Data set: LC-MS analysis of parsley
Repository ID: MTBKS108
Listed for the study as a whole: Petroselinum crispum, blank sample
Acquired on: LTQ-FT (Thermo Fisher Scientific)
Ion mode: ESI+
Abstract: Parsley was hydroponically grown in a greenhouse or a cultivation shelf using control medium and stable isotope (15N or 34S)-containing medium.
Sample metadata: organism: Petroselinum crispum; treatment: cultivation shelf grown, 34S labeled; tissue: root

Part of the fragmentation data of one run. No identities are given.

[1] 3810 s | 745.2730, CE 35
mass:
382.1885; 493.2802; 554.4503; 598.3270; 599.3079; 614.3273; 616.2251; 727.3785
rel. int.:
2; 3; 6; 100; 3; 2; 88; 9

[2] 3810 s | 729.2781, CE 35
mass:
217.1495; 272.1935; 279.2678; 322.1773; 366.3239; 402.3119; 433.2531; 451.2643; 531.2949; 582.4008; 583.4105; 600.3608; 601.3916; 711.3790
rel. int.:
3; 4; 11; 11; 3; 3; 5; 13; 5; 5; 3; 100; 12; 6

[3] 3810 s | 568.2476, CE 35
mass:
181.0117; 274.1252; 336.1010; 403.3223; 406.3383; 421.3095; 422.2933; 439.1820; 440.2139; 493.2887; 494.3107; 550.3046; 551.4190
rel. int.:
3; 4; 3; 3; 2; 100; 27; 20; 4; 8; 2; 14; 4

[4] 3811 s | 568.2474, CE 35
mass:
180.9471; 274.1569; 336.2029; 403.2999; 406.2304; 421.2785; 439.1702; 493.2628; 550.2427
rel. int.:
2; 3; 3; 3; 2; 100; 19; 8; 14

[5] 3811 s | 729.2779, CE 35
mass:
216.9858; 272.2685; 279.2050; 322.1528; 366.3636; 433.3200; 451.2169; 531.3732; 582.3548; 583.3674; 600.2828; 710.4309; 711.5106
rel. int.:
3; 2; 14; 12; 2; 4; 11; 5; 5; 3; 100; 3; 6

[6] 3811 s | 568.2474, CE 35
mass:
181.0718; 274.1412; 336.1726; 421.2838; 422.3011; 439.1976; 440.2401; 493.2827; 494.3314; 550.3082; 551.2773
rel. int.:
2; 4; 3; 100; 30; 20; 4; 7; 3; 11; 4

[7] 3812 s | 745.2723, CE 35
mass:
382.4086; 493.3438; 554.4190; 598.3217; 599.2792; 614.3005; 616.2543; 727.2975
rel. int.:
3; 4; 8; 91; 3; 2; 100; 11

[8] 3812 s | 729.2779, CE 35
mass:
217.0342; 235.0281; 272.1163; 279.1874; 322.1454; 366.2494; 402.2808; 433.2484; 451.2696; 531.2932; 582.3833; 583.3276; 600.3253; 601.3372; 711.3406; 712.3764
rel. int.:
3; 2; 3; 13; 11; 3; 3; 6; 14; 6; 6; 3; 100; 16; 5; 3

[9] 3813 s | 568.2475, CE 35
mass:
181.0492; 274.1188; 336.2527; 421.2795; 439.2581; 493.3235; 550.3901
rel. int.:
2; 3; 3; 100; 13; 9; 8

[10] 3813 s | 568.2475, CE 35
mass:
180.9816; 274.0779; 336.1913; 403.3248; 421.3194; 422.2816; 439.1766; 440.1963; 493.3030; 494.4597; 550.2916; 551.3566
rel. int.:
3; 4; 3; 2; 100; 23; 20; 3; 9; 3; 9; 3

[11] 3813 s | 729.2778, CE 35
mass:
217.1194; 272.2529; 279.1837; 322.1269; 366.3325; 402.2584; 433.3347; 451.3087; 513.2179; 531.4063; 582.3824; 583.4096; 599.5613; 600.3530; 710.3203; 711.4100
rel. int.:
3; 3; 14; 11; 4; 3; 5; 10; 2; 5; 5; 4; 12; 100; 4; 7

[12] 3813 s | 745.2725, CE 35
mass:
382.2554; 493.4274; 529.3014; 554.4208; 598.3281; 599.3400; 615.7596; 616.4689; 726.3400; 727.3672
rel. int.:
4; 4; 3; 8; 100; 4; 29; 75; 4; 9

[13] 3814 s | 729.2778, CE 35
mass:
217.0609; 235.1474; 272.2085; 279.2055; 280.3107; 322.1204; 366.3700; 402.2620; 433.2347; 451.1881; 513.3246; 531.2875; 582.3105; 583.4183; 600.3331; 601.3527; 711.3795; 712.4402
rel. int.:
4; 2; 4; 15; 2; 13; 3; 4; 5; 13; 2; 7; 5; 4; 100; 22; 6; 3

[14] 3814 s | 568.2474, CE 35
mass:
181.0960; 336.1578; 421.2558; 439.3113; 493.2904; 550.2243
rel. int.:
2; 4; 100; 13; 10; 8

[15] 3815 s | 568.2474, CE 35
mass:
180.9555; 274.1044; 336.1734; 421.3006; 422.2849; 439.1743; 440.2570; 493.2673; 494.4252; 550.2440; 551.3428
rel. int.:
2; 3; 3; 100; 25; 18; 3; 8; 2; 6; 2

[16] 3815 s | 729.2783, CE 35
mass:
272.1749; 279.3123; 322.1527; 366.2602; 402.3812; 433.2085; 451.1886; 531.3215; 582.3414; 583.3495; 600.2678; 710.3763; 711.3868
rel. int.:
3; 11; 10; 3; 3; 4; 11; 5; 5; 3; 100; 6; 5

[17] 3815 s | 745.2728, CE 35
mass:
382.2668; 493.3091; 554.3903; 580.7176; 598.2874; 599.3593; 614.7237; 615.5856; 616.3221; 726.4457; 727.4818
rel. int.:
3; 5; 9; 2; 100; 3; 3; 15; 88; 4; 11

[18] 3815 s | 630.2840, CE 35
mass:
469.3078; 566.2361; 597.4539; 598.3143; 611.3182
rel. int.:
2; 8; 12; 100; 3

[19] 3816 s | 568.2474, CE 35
mass:
181.0174; 274.0789; 336.2075; 421.3026; 439.3310; 493.2909; 550.2647
rel. int.:
2; 2; 3; 100; 13; 9; 7

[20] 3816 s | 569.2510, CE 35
mass:
181.0465; 274.1449; 336.1703; 421.2954; 422.2921; 439.2309; 440.2924; 493.2997; 494.3654; 550.2747; 551.3545
rel. int.:
3; 5; 3; 100; 33; 21; 5; 8; 3; 6; 4

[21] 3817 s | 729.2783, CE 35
mass:
217.1097; 235.0480; 272.2239; 279.1857; 322.1312; 366.3206; 433.2546; 451.1528; 531.4799; 582.4368; 583.4189; 600.3177; 710.3529; 711.3381
rel. int.:
2; 2; 3; 11; 11; 3; 4; 10; 4; 6; 2; 100; 6; 6

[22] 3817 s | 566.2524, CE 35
mass:
271.1221; 272.1655; 274.2719; 334.2129; 386.2979; 419.2928; 437.1860; 491.3036; 548.4083
rel. int.:
4; 2; 2; 3; 3; 100; 23; 11; 10

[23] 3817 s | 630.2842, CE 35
mass:
469.2631; 566.1263; 597.6581; 598.3935; 611.2949
rel. int.:
4; 7; 16; 100; 3

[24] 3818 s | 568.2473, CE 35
mass:
180.9704; 274.1862; 336.2672; 421.2718; 439.3297; 493.3337; 550.2349
rel. int.:
2; 3; 3; 100; 11; 9; 8

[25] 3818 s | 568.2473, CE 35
mass:
181.0506; 274.1115; 336.1593; 421.2846; 422.2977; 439.1304; 440.3024; 493.2888; 494.3608; 550.2613; 551.3854
rel. int.:
2; 4; 3; 100; 25; 18; 4; 7; 3; 6; 3

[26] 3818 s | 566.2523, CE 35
mass:
257.2510; 271.1554; 272.1978; 274.1969; 334.1545; 419.2778; 437.3437; 491.3521; 547.6976; 548.4015
rel. int.:
2; 3; 3; 3; 3; 100; 21; 12; 2; 10

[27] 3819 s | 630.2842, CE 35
mass:
469.3203; 566.3160; 597.6389; 598.4191; 611.2962
rel. int.:
4; 4; 15; 100; 3

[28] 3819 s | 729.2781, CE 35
mass:
217.1078; 272.2813; 279.2526; 322.1004; 366.3267; 402.2403; 433.2853; 451.1823; 513.2770; 531.2982; 582.2109; 599.6872; 600.4659; 650.2512; 710.3718; 711.4252
rel. int.:
3; 3; 14; 15; 4; 4; 4; 13; 2; 7; 7; 17; 100; 2; 7; 10

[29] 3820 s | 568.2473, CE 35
mass:
181.0617; 274.1538; 336.2147; 421.2891; 439.1435; 493.2952; 550.2711
rel. int.:
3; 3; 3; 100; 16; 7; 8

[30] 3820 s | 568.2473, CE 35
mass:
181.0276; 274.0781; 336.2162; 421.3052; 422.3284; 439.1716; 440.3188; 493.3130; 494.3146; 550.3317; 551.3456
rel. int.:
2; 4; 2; 100; 29; 20; 4; 8; 3; 5; 3

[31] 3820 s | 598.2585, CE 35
mass:
257.2046; 267.0617; 289.2083; 299.2231; 366.2275; 386.1974; 419.2291; 437.2974; 451.2966; 469.3260; 491.3326; 522.3536; 523.3409; 548.3812; 565.6685; 566.3334; 579.4138; 580.3271
rel. int.:
4; 3; 2; 2; 3; 4; 5; 28; 11; 33; 8; 5; 12; 10; 10; 100; 4; 12

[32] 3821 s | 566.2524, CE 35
mass:
257.2570; 271.1767; 272.1908; 274.1171; 334.2404; 419.3129; 437.2665; 491.3199; 548.2584
rel. int.:
2; 3; 3; 2; 4; 100; 24; 11; 13

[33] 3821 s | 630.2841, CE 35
mass:
482.2377; 566.3398; 597.5977; 598.3272; 611.4196
rel. int.:
3; 5; 15; 100; 2

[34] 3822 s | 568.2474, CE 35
mass:
181.0565; 274.1241; 336.1572; 421.3180; 422.2670; 439.1772; 440.2544; 493.2723; 494.3716; 550.2645; 551.4096
rel. int.:
3; 4; 3; 100; 30; 19; 4; 7; 3; 8; 4

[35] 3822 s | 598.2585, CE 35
mass:
257.2534; 267.1719; 289.2585; 299.1632; 334.2078; 366.2169; 386.3445; 419.0969; 437.2491; 451.2883; 469.2420; 491.3839; 522.3684; 523.3123; 548.3797; 566.2491; 579.5015; 580.3123
rel. int.:
4; 2; 3; 3; 2; 3; 3; 7; 25; 9; 32; 7; 4; 13; 8; 100; 4; 11

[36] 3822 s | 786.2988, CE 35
mass:
329.2706; 459.3229; 536.3535; 554.4301; 564.2948; 565.3696; 581.8121; 582.4604; 622.3279; 639.4209; 657.3052; 711.3467; 768.4058
rel. int.:
3; 2; 2; 2; 10; 2; 9; 24; 2; 16; 100; 6; 3

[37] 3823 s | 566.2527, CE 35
mass:
179.0729; 257.1650; 271.1033; 272.1111; 274.1786; 334.1218; 386.3561; 401.3754; 419.2824; 434.1407; 437.2982; 473.2723; 491.2889; 547.7045; 548.3624
rel. int.:
2; 4; 4; 4; 3; 4; 2; 2; 100; 3; 29; 2; 14; 3; 14

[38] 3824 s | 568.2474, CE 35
mass:
180.9790; 274.1473; 336.2820; 403.3135; 421.2778; 422.3220; 439.1824; 440.3146; 493.2790; 494.4388; 550.3272; 551.4394
rel. int.:
2; 4; 3; 2; 100; 28; 21; 4; 8; 3; 10; 3

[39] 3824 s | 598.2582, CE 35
mass:
249.0081; 257.1913; 267.0281; 289.3276; 299.1992; 366.1896; 386.2188; 419.3431; 437.3286; 451.3488; 469.2523; 491.3887; 505.3769; 522.3261; 523.2986; 548.3488; 565.6722; 566.2929; 579.4664; 580.2766
rel. int.:
2; 6; 3; 2; 3; 3; 3; 6; 30; 10; 31; 7; 3; 5; 12; 9; 12; 100; 3; 10

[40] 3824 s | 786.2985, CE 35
mass:
329.2650; 513.2757; 536.4182; 554.2846; 564.3373; 582.1819; 638.6833; 639.3797; 657.2770; 711.3998; 767.7090; 768.4848
rel. int.:
3; 3; 3; 3; 9; 35; 2; 16; 100; 6; 2; 4

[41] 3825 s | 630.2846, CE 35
mass:
378.1965; 379.1608; 454.2222; 469.2379; 481.1683; 482.2233; 483.2097; 554.3575; 566.4542; 580.3076; 597.7195; 598.3248; 601.0903; 611.2309; 611.9785; 612.6038
rel. int.:
3; 3; 2; 6; 4; 16; 3; 5; 4; 2; 27; 100; 3; 5; 3; 4

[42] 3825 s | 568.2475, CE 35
mass:
181.0181; 274.1712; 336.1139; 403.2985; 406.3563; 421.2918; 439.2838; 475.2441; 493.2108; 550.3160
rel. int.:
2; 3; 4; 3; 2; 100; 15; 3; 10; 13

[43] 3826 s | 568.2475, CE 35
mass:
181.0154; 274.1031; 336.2669; 403.2479; 406.3336; 421.2842; 422.3873; 439.1861; 440.2589; 475.3151; 493.3159; 494.3344; 550.2798; 551.4289
rel. int.:
3; 5; 3; 3; 2; 100; 24; 21; 4; 3; 8; 3; 14; 5

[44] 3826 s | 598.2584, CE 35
mass:
257.2672; 267.1708; 269.1815; 289.3203; 299.3045; 386.1861; 419.2368; 437.2000; 451.3353; 469.3284; 491.4061; 505.4508; 522.2944; 523.4042; 548.3084; 566.2568; 579.6214; 580.3911
rel. int.:
5; 2; 2; 2; 2; 3; 7; 26; 11; 28; 7; 2; 6; 13; 8; 100; 4; 8

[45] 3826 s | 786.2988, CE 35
mass:
329.3060; 405.3630; 513.3470; 536.3759; 554.4307; 564.3307; 565.3112; 582.2444; 622.3625; 638.7607; 639.3981; 656.5534; 657.4418; 711.4299; 768.4801
rel. int.:
4; 2; 2; 3; 3; 11; 2; 32; 2; 2; 19; 12; 100; 6; 5

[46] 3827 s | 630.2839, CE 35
mass:
379.1722; 437.3782; 454.4296; 469.2808; 481.2810; 482.3832; 483.2132; 500.3970; 554.5455; 555.3469; 566.2870; 598.2398; 601.2586; 611.4470; 612.4504; 621.0978
rel. int.:
7; 3; 3; 7; 8; 18; 4; 4; 5; 3; 6; 100; 5; 9; 8; 3

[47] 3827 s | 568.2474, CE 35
mass:
180.9833; 273.9803; 277.1916; 336.1481; 403.3537; 406.3140; 421.2794; 439.3564; 475.4398; 493.2659; 550.2493
rel. int.:
3; 3; 2; 3; 4; 3; 100; 16; 3; 10; 21

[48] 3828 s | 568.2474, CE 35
mass:
180.9862; 274.1006; 275.2591; 336.1657; 403.2909; 406.3231; 421.3122; 422.2938; 439.2271; 440.2610; 475.2870; 493.3142; 494.3780; 550.2986; 551.3026
rel. int.:
3; 4; 2; 3; 5; 2; 100; 27; 22; 4; 3; 8; 3; 18; 7

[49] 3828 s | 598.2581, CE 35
mass:
248.9744; 257.1460; 267.1808; 386.1748; 419.3630; 436.7369; 437.3625; 450.8363; 451.4698; 468.7009; 469.3794; 491.3458; 505.2449; 522.2394; 523.3425; 548.3563; 553.6194; 562.4556; 565.6611; 566.3049; 579.4545; 580.3405
rel. int.:
2; 5; 3; 3; 8; 3; 27; 3; 9; 4; 26; 8; 7; 7; 20; 8; 2; 2; 14; 100; 4; 12

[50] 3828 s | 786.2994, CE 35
mass:
329.3233; 379.1752; 405.4348; 513.3870; 536.3085; 554.3872; 564.3195; 581.7724; 582.3990; 588.3392; 639.3282; 656.9117; 657.5258; 693.3323; 711.4669; 768.4171
rel. int.:
5; 3; 2; 2; 6; 5; 17; 12; 35; 2; 37; 34; 100; 2; 12; 9

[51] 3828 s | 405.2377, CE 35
mass:
129.9201; 150.0983; 159.0731; 184.0768; 193.2103; 195.0751; 196.0592; 197.0757; 213.1620; 239.1021; 258.2390; 276.2169; 294.1958; 341.2153; 342.3981; 346.3561; 359.2253; 360.3800; 369.4494; 370.2746; 387.3039; 388.3112
rel. int.:
5; 5; 13; 3; 4; 20; 75; 4; 39; 20; 7; 26; 16; 3; 4; 5; 5; 3; 3; 9; 100; 17

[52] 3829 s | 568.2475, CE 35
mass:
181.0023; 274.3291; 275.2958; 277.1544; 310.1827; 318.2322; 336.2603; 403.4184; 406.3101; 421.2728; 438.7310; 439.3666; 475.4000; 493.2251; 549.5407; 550.4277; 558.5627
rel. int.:
5; 3; 2; 2; 2; 2; 3; 5; 5; 100; 7; 16; 5; 9; 4; 26; 2

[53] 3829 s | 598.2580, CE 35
mass:
257.2915; 267.1651; 299.0131; 366.2520; 386.1714; 419.3203; 437.2283; 451.2261; 469.2938; 491.3179; 505.3806; 522.4888; 523.3415; 548.3885; 553.6743; 566.2234; 579.6202; 580.3400
rel. int.:
4; 3; 2; 2; 2; 7; 24; 10; 24; 6; 8; 9; 16; 8; 2; 100; 5; 13

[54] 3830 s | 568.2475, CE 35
mass:
181.0323; 259.2035; 274.1907; 275.2033; 277.2065; 293.1775; 310.1750; 318.2374; 336.2055; 403.2782; 404.3193; 406.3990; 421.2972; 422.3055; 439.2266; 440.3553; 475.3261; 493.2808; 494.3167; 550.2818; 551.3398
rel. int.:
4; 2; 4; 2; 3; 2; 2; 3; 4; 6; 2; 5; 100; 28; 27; 6; 4; 12; 3; 26; 11

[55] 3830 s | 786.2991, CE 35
mass:
329.3107; 379.2155; 405.4391; 459.3139; 513.4423; 536.2987; 554.1147; 564.3038; 581.0949; 582.3452; 638.4565; 639.4335; 657.3017; 711.4188; 768.3182
rel. int.:
3; 2; 2; 2; 3; 8; 6; 15; 2; 26; 2; 32; 100; 6; 7

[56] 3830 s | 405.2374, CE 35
mass:
130.0002; 150.0786; 159.0961; 193.1922; 195.1343; 196.0630; 197.1633; 213.0844; 217.2290; 239.1542; 243.1138; 258.2526; 261.2304; 276.2927; 294.2670; 341.2197; 342.3015; 359.1666; 360.2711; 370.3783; 387.2747; 388.3302
rel. int.:
6; 4; 8; 3; 28; 79; 4; 42; 3; 21; 2; 10; 4; 29; 20; 3; 4; 5; 3; 9; 100; 18

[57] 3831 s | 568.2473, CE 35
mass:
181.1626; 259.2459; 274.0383; 275.2788; 277.2342; 293.2177; 318.3682; 336.2421; 403.2432; 406.2360; 421.2676; 439.2732; 475.3252; 493.3354; 550.2568; 558.7384
rel. int.:
4; 2; 5; 5; 3; 3; 3; 3; 7; 6; 100; 20; 5; 9; 38; 2

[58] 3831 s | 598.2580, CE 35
mass:
249.1275; 257.2443; 386.2128; 419.2880; 437.3243; 451.2433; 468.8584; 469.4656; 491.2485; 505.3476; 522.4127; 523.4306; 548.3003; 553.4662; 554.5756; 562.4587; 566.2253; 579.5441; 580.4016
rel. int.:
2; 3; 3; 4; 22; 11; 4; 22; 7; 10; 9; 25; 6; 2; 3; 4; 100; 5; 16

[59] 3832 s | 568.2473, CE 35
mass:
180.9881; 259.1636; 274.1716; 275.2504; 277.2739; 293.1676; 318.3228; 336.2673; 403.3187; 404.3209; 406.3605; 421.3574; 422.4121; 439.2011; 440.2761; 475.3016; 493.3058; 494.4499; 550.3159; 551.4092
rel. int.:
5; 4; 5; 4; 4; 3; 3; 3; 9; 3; 6; 100; 24; 25; 6; 5; 9; 4; 37; 11

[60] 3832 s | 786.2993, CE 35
mass:
329.1974; 379.2238; 433.2681; 459.1797; 513.2312; 536.3806; 537.3162; 553.9853; 554.5949; 564.2851; 581.6531; 582.3130; 588.2969; 622.0300; 638.3428; 639.3749; 656.7849; 657.3893; 711.4400; 768.4112
rel. int.:
5; 3; 2; 3; 4; 11; 2; 3; 2; 25; 5; 26; 2; 2; 4; 49; 12; 100; 6; 8
